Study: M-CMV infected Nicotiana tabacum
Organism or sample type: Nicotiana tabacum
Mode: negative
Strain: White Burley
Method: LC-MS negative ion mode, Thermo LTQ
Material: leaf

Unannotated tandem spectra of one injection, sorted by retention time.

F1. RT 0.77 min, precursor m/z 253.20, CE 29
**medium** 88.87, 118.78, 130.82
**tall** 160.93, 178.87, 112.86, 142.91, 100.80

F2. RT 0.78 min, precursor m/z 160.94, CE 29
**medium** 129.84
**tall** 116.73

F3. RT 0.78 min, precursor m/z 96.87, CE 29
**short** 52.61
**tall** 96.66

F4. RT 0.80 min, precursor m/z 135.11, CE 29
**short** 74.75, 115.14
**medium** 116.74, 88.83, 116.02
**tall** 134.86, 90.79

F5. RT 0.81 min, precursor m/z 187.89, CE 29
**medium** 143.93, 169.90
**tall** 141.85

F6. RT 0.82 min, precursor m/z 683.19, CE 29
**tall** 341.07

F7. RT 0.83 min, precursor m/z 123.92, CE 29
**medium** 123.88, 104.85
**tall** 61.74, 79.63

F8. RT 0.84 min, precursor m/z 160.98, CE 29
**tall** 116.65

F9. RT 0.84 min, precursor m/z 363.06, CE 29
**medium** 272.94, 302.14
**tall** 242.96, 302.85

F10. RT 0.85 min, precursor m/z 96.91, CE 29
**short** 52.79, 78.94
**tall** 96.75

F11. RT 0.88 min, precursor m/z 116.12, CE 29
**medium** 114.87
**tall** 115.85

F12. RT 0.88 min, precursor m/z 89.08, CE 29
**tall** 88.79, 87.94
